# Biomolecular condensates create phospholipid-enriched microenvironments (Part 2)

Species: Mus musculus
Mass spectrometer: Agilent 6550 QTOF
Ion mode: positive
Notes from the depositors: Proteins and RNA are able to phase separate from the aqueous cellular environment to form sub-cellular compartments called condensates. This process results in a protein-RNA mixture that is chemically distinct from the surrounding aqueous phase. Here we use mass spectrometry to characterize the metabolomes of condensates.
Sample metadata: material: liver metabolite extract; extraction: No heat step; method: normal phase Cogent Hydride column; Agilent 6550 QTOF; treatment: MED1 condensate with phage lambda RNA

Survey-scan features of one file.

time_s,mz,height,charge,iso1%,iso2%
534,806.6,3.0e6,1,48,-
534,884.5,4.0e5,1,54,-
535,804.6,2.0e5,1,51,-
538,782.6,2.9e6,1,45,-
538,780.6,7.7e5,1,46,-
538,860.5,4.0e5,1,52,-
539,343.3,1.1e5,1,22,-
539,858.5,1.0e5,1,55,-
539,778.5,5.9e4,1,50,-
539,813.6,5.0e4,1,33,-
540,309.1,2.4e5,1,13,-
542,862.6,2.1e5,1,49,-
543,784.6,1.3e6,1,45,-
543,786.6,1.1e6,1,46,14
543,864.6,1.8e5,1,48,18
543,754.5,3.7e4,1,50,-
545,560.1,8.6e4,-,-,-
545,772.6,4.2e4,1,50,29
546,264.1,5.7e5,1,11,2
546,834.5,7.0e4,-,-,-
546,233.1,3.6e4,-,-,-
547,756.6,5.0e5,1,46,-
547,234.1,7.9e4,-,-,-
548,758.6,4.7e6,1,46,29
548,836.5,6.6e5,1,49,-
548,190.1,8.4e4,-,-,-
548,302.0,3.6e4,-,-,-
550,148.1,7.3e4,-,-,-
550,744.6,3.7e4,1,46,-
551,280.1,1.2e5,1,12,-
551,262.1,6.0e4,-,-,-
552,732.6,2.6e5,1,43,-
552,730.5,1.1e5,1,44,-
552,810.5,5.9e4,-,-,-
553,180.1,2.7e5,1,8,-
553,734.6,2.6e5,1,41,11
553,812.5,5.8e4,1,46,-
553,282.1,3.9e4,-,-,-
554,134.0,2.9e5,-,-,-
554,88.0,8.0e4,-,-,-
555,205.1,4.9e4,-,-,-
556,131.1,6.1e4,-,-,-
557,231.1,8.2e4,-,-,-
558,118.1,1.7e6,1,5,-
558,72.1,2.6e5,-,-,-
558,348.1,1.3e5,1,16,-
558,368.1,5.4e4,-,-,-
561,355.0,1.4e5,1,11,-
561,251.1,1.3e5,-,-,-
561,357.0,8.5e4,1,23,-
561,359.0,5.4e4,-,-,-
564,321.1,1.1e5,1,15,-
565,470.1,7.7e5,1,19,7
565,220.1,4.4e5,1,9,-
565,310.1,1.7e5,1,13,-
566,114.1,2.7e5,-,-,-
567,349.0,5.8e5,1,15,-
567,351.0,2.4e5,1,16,16
567,697.0,6.1e4,1,38,-
567,699.0,5.2e4,1,35,-
568,261.1,5.3e4,-,-,-
568,641.1,4.4e4,-,-,-
571,371.1,2.1e5,1,16,-
573,89.1,6.3e4,-,-,-
575,366.1,5.3e4,-,-,-
576,159.1,4.7e4,-,-,-
576,224.1,4.2e4,-,-,-
576,317.1,4.1e4,-,-,-
577,102.1,1.0e5,-,-,-
577,74.1,4.9e4,-,-,-
578,120.1,5.9e5,1,6,-
581,307.1,2.3e7,-,-,-
581,309.1,7.3e5,-,-,-
581,385.1,2.5e5,1,18,-
581,174.1,1.7e5,-,-,-
584,203.1,7.0e4,-,-,-
584,308.1,4.6e6,-,-,-
584,261.1,7.8e4,-,-,-
584,365.2,4.4e4,-,-,-
585,291.1,2.6e5,-,-,-
585,310.1,9.1e4,-,-,-
586,329.1,9.1e5,1,13,-
586,345.1,5.6e5,1,15,9
586,615.2,1.5e5,1,26,-
587,308.1,5.8e6,-,-,-
587,310.1,2.5e5,1,13,-
588,346.0,4.3e4,-,-,-
589,386.1,3.9e4,-,-,-
591,263.1,1.4e5,-,-,-
593,210.1,1.0e5,-,-,-
595,148.1,1.3e6,1,6,-
595,315.1,2.6e5,1,12,-
595,331.1,2.5e5,1,13,-
595,205.1,2.4e5,-,-,-
595,130.1,2.0e5,-,-,-
595,290.3,1.6e5,1,19,-
595,84.0,7.2e4,-,-,-
595,118.1,6.2e4,-,-,-
596,293.1,9.5e6,-,-,-
596,132.1,2.2e5,-,-,-
596,295.1,1.7e5,-,-,-
596,118.0,9.4e4,-,-,-
596,371.1,7.1e4,-,-,-
596,102.1,4.4e4,-,-,-
598,249.1,3.4e5,1,12,-
598,306.1,4.1e4,-,-,-
598,176.1,4.1e4,-,-,-
601,314.1,3.6e5,-,-,-
601,330.1,2.6e5,-,-,-
601,370.1,1.3e5,-,-,-
601,203.1,8.1e4,-,-,-
603,292.1,2.1e7,-,-,-
603,159.1,1.0e5,-,-,-
604,246.1,9.3e4,-,-,-
605,349.1,2.7e5,1,16,-
605,188.1,1.9e5,-,-,-
605,186.1,7.3e4,-,-,-
606,703.6,2.8e5,1,45,11
607,234.1,1.1e5,-,-,-
608,217.1,3.8e5,1,10,-
608,636.1,1.1e5,-,-,-
609,90.1,4.5e5,-,-,-
609,44.0,1.3e5,-,-,-
609,345.0,8.2e4,-,-,-
609,345.1,4.0e4,-,-,-
610,346.0,2.3e5,-,-,-
610,637.1,1.3e5,-,-,-
612,638.1,1.6e5,1,23,-
614,331.1,1.0e5,-,-,-
615,371.1,1.4e5,-,-,-
616,646.3,4.1e4,-,-,-
617,127.1,3.1e5,-,-,-
617,143.1,8.5e4,-,-,-
618,568.3,4.2e5,1,32,13
621,544.3,5.0e5,1,32,-
623,607.2,5.3e5,1,37,21
623,315.1,2.2e5,-,-,-
623,899.2,6.0e4,-,-,-
626,247.1,1.2e5,-,-,-
627,130.0,1.6e5,-,-,-
627,542.3,5.0e4,-,-,-
628,147.1,3.8e5,-,-,-
630,233.1,5.9e4,-,-,-
631,332.6,5.9e4,-,-,-
632,520.3,1.2e6,1,28,-
632,664.1,2.9e5,1,26,-
632,189.1,2.1e5,-,-,-
633,598.3,1.5e5,1,35,-
633,187.1,9.0e4,-,-,-
633,454.4,7.8e4,-,-,-
633,360.4,4.2e4,-,-,-
633,159.1,3.7e4,-,-,-
634,568.3,1.1e6,1,32,9
634,646.3,1.3e5,1,37,-
635,574.3,1.2e5,1,32,-
635,448.3,9.8e4,1,32,-
635,217.1,5.0e4,-,-,-
636,452.4,5.9e4,-,-,-
636,450.4,3.8e4,-,-,-
637,622.3,1.7e5,-,-,-
637,118.1,4.2e4,-,-,-
638,544.3,1.3e6,1,30,17
638,602.3,3.6e5,1,34,9
639,524.4,3.5e6,1,26,5
639,426.4,5.4e5,1,27,23
639,235.1,1.3e5,-,-,-
640,600.3,7.8e4,-,-,-
640,180.1,5.8e4,-,-,-
641,198.1,4.1e4,-,-,-
642,424.3,1.9e5,1,31,-
642,542.3,1.8e5,1,29,-
643,522.4,1.4e6,1,27,-
643,234.1,2.3e5,-,-,-
643,230.1,2.3e5,-,-,-
643,510.4,8.5e4,-,-,-
644,400.3,1.9e5,1,23,-
646,520.3,1.2e6,1,28,-
646,398.3,6.9e4,-,-,-
649,496.3,3.0e6,1,25,4
651,624.1,4.4e4,-,-,-
653,116.1,5.7e4,-,-,-
653,494.3,4.6e4,-,-,-
653,916.2,3.9e4,-,-,-
656,242.3,3.8e4,-,-,-
657,293.2,1.9e6,-,-,-
657,274.3,8.5e4,-,-,-
660,293.1,2.4e7,1,22,4
663,160.1,4.2e5,1,8,-
666,623.1,3.6e5,1,24,-
666,915.2,1.8e5,1,34,-
667,331.0,1.6e5,-,-,-
667,857.2,8.2e4,-,-,-
668,235.1,8.2e6,1,8,1
669,217.1,5.8e4,-,-,-
670,130.2,4.3e4,-,-,-
672,185.2,7.3e4,-,-,-
672,153.1,4.1e4,-,-,-
673,132.1,1.1e6,1,5,-
674,233.1,5.3e4,-,-,-
676,348.1,4.8e5,1,13,-
677,189.1,2.1e5,-,-,-
677,139.1,1.2e5,-,-,-
679,104.1,2.1e5,-,-,-
679,254.2,6.9e4,-,-,-
680,307.1,2.3e6,1,12,2
680,235.2,5.9e5,1,15,-
680,171.1,7.4e4,-,-,-
680,143.1,6.8e4,-,-,-
683,173.1,3.8e4,-,-,-
683,145.1,3.8e4,-,-,-
684,249.1,1.1e6,1,11,-
685,125.1,1.1e5,-,-,-
685,240.2,7.6e4,-,-,-
686,187.1,5.6e6,1,7,-
688,210.1,2.7e5,1,10,-
688,201.0,4.6e4,-,-,-
689,122.1,8.2e5,1,5,-
689,125.1,1.6e5,-,-,-
689,157.1,5.7e4,-,-,-
689,127.1,4.8e4,-,-,-
690,226.2,3.2e5,1,16,-
691,239.2,4.4e4,-,-,-
692,613.2,4.9e5,1,25,12
692,199.0,8.2e4,-,-,-
694,143.1,2.6e5,1,10,-
694,288.2,1.2e5,1,17,-
694,69.0,9.0e4,-,-,-
695,138.1,8.2e4,-,-,-
695,212.2,7.3e4,-,-,-
695,319.0,5.8e4,-,-,-
696,124.1,3.8e5,-,-,-
696,111.1,1.9e5,-,-,-
698,428.0,6.0e4,-,-,-
699,102.1,2.1e5,-,-,-
699,190.2,8.8e4,-,-,-
699,216.1,4.5e4,-,-,-
700,97.1,6.0e4,-,-,-
703,177.1,7.6e4,1,22,-
704,118.1,1.3e7,1,5,-
704,176.1,2.2e6,1,8,1
704,315.1,4.6e5,1,12,-
704,122.1,9.8e4,-,-,-
704,629.2,5.4e4,-,-,-
705,225.1,5.0e4,-,-,-
706,351.2,1.6e6,1,14,2
706,198.2,4.5e4,-,-,-
708,59.1,2.6e5,-,-,-
710,202.2,3.9e4,-,-,-
711,337.9,5.1e4,-,-,-
713,191.1,1.3e5,-,-,-
714,367.1,2.8e5,1,8,-
714,309.0,3.9e4,-,-,-
719,277.1,4.6e4,-,-,-
720,205.1,5.3e4,-,-,-
722,146.1,4.7e4,-,-,-
723,158.1,3.1e5,1,10,-
724,202.2,9.1e4,-,-,-
724,156.1,8.8e4,-,-,-
725,144.1,8.2e5,1,8,-
726,138.1,9.6e4,-,-,-
727,260.2,4.6e5,1,15,-
734,191.1,2.5e5,1,8,-
754,177.1,1.6e6,1,6,-
755,246.2,1.5e5,-,-,-
755,173.1,1.1e5,-,-,-
755,102.1,3.7e4,-,-,-
757,365.2,1.0e5,-,-,-
759,247.2,1.2e5,1,15,-
762,205.1,1.8e5,-,-,-
766,186.1,1.4e5,-,-,-
774,248.1,5.2e4,-,-,-
788,232.2,1.6e6,1,11,1
788,129.1,1.1e6,1,6,-
789,276.2,4.1e4,-,-,-
808,489.1,4.2e4,-,-,-
820,224.1,5.3e5,1,15,-
824,306.2,8.0e4,-,-,-
827,261.1,2.2e5,1,16,-
827,262.1,5.1e4,-,-,-
829,218.1,3.7e5,1,12,-
831,194.1,4.5e4,-,-,-
833,276.1,9.6e4,-,-,-
833,290.2,4.1e4,-,-,-
838,276.2,3.6e4,-,-,-
856,249.1,4.1e4,-,-,-
859,248.1,3.7e5,1,14,-
861,371.1,1.5e5,-,-,-
862,189.1,4.4e5,1,9,-
870,204.1,2.9e6,1,10,1
876,385.1,3.6e4,-,-,-
883,143.1,5.6e4,-,-,-
886,131.1,5.7e4,-,-,-
889,292.1,4.9e5,-,-,-
909,162.1,4.3e6,1,7,1
915,147.1,6.8e4,-,-,-
919,336.1,2.7e5,1,15,-
919,362.1,6.3e4,-,-,-
920,258.1,2.1e6,1,9,1
943,247.1,1.2e5,-,-,-
988,119.1,3.7e4,-,-,-
991,307.1,5.6e6,-,-,-
1005,308.1,6.3e5,1,19,-
1013,235.1,4.4e5,1,10,-
1037,296.1,6.0e4,-,-,-
1040,294.1,3.6e6,1,16,-
1040,160.1,2.9e5,-,-,-
1053,930.2,4.3e4,-,-,-
1056,132.1,1.2e5,-,-,-
1068,346.0,2.7e5,-,-,-
1069,638.1,5.8e4,-,-,-
1071,347.0,3.8e4,-,-,-
1094,146.1,5.5e4,-,-,-
1102,133.1,1.0e5,-,-,-
1107,147.1,1.2e5,-,-,-
1156,329.1,1.2e6,-,-,-
1156,367.1,1.8e5,-,-,-
1157,337.1,5.2e4,-,-,-
1158,314.1,2.4e5,-,-,-
1161,160.1,2.7e5,1,10,-
1161,317.1,1.9e5,-,-,-
1161,330.1,1.5e5,-,-,-
1169,315.1,1.0e7,1,10,-
1182,184.1,8.5e4,-,-,-
1254,317.1,6.9e4,-,-,-
1266,309.1,8.3e4,-,-,-
1286,309.1,8.5e4,-,-,-
1294,309.1,8.3e4,-,-,-
1320,351.2,1.9e6,-,-,-
1324,353.2,4.8e4,-,-,-
1331,352.2,2.6e5,-,-,-
1341,59.1,2.8e5,-,-,-
1376,307.1,3.6e6,-,-,-
1381,318.9,3.9e4,-,-,-
1385,307.1,4.9e6,-,-,-
1386,315.0,4.8e4,-,-,-
1391,314.0,2.6e5,-,-,-
1393,513.9,4.0e4,-,-,-
1400,328.0,7.6e4,-,-,-
1407,313.0,6.4e4,-,-,-
1408,350.2,6.0e4,-,-,-
1413,294.1,4.8e5,-,-,-
1420,365.2,4.9e5,1,16,-
1425,236.0,5.5e4,-,-,-
1441,292.1,1.1e6,-,-,-
1442,235.1,3.2e5,-,-,-
1442,174.1,4.7e4,-,-,-
1450,307.1,8.1e6,-,-,-
1454,308.1,9.6e5,1,18,-
1454,358.0,5.1e4,-,-,-
1512,293.1,1.1e7,1,11,-
1519,295.1,2.2e5,-,-,-
1528,316.1,1.5e5,-,-,-
1546,317.1,4.2e4,-,-,-
1550,329.1,4.2e5,-,-,-
1550,317.1,4.6e4,-,-,-
1552,314.1,8.7e4,-,-,-
1557,330.1,5.2e4,1,19,-
1565,316.1,2.4e5,-,-,-
1568,317.1,4.8e4,-,-,-
1571,315.1,2.3e6,-,-,-
1587,111.1,3.8e4,-,-,-
1588,171.1,8.2e4,-,-,-
1589,117.1,3.7e4,-,-,-
1593,156.1,5.5e4,1,17,-
1594,170.1,2.6e6,1,9,1
1594,111.1,1.2e5,1,7,10
1594,184.1,7.9e4,1,13,-
1594,198.2,5.9e4,1,14,6
1594,147.1,4.1e4,-,-,-
1595,136.9,3.5e5,1,5,16
1595,208.1,2.2e5,-,-,-
1595,234.9,1.9e5,1,18,25
1595,332.9,1.8e5,1,7,27
1595,369.0,1.3e5,1,13,15
1595,39.0,1.2e5,-,-,-
1595,265.2,1.0e5,1,9,-
1595,407.0,6.9e4,1,13,27
1595,178.1,6.0e4,1,19,-
1595,102.1,4.9e4,-,-,-
1595,528.8,4.6e4,-,-,-
1595,444.9,4.1e4,-,-,-
1595,233.1,3.9e4,-,-,-
1596,104.1,1.3e6,1,6,-
1596,134.1,1.6e5,-,-,-
1596,156.1,8.8e4,1,7,9
1596,115.1,6.4e4,1,17,-
1597,148.1,5.3e4,1,9,-
1598,157.2,6.4e4,1,12,-
1599,176.1,4.2e4,1,16,-
1601,117.1,6.3e4,-,-,-
1602,59.1,3.2e5,-,-,-
1604,661.1,7.0e4,1,23,18
1605,351.2,5.9e5,1,16,3
1605,365.2,2.9e5,1,17,3
1607,331.1,1.4e6,1,11,8
1607,330.1,7.1e4,-,-,-
1608,345.1,3.1e5,1,13,10
1612,645.1,4.2e4,-,-,-
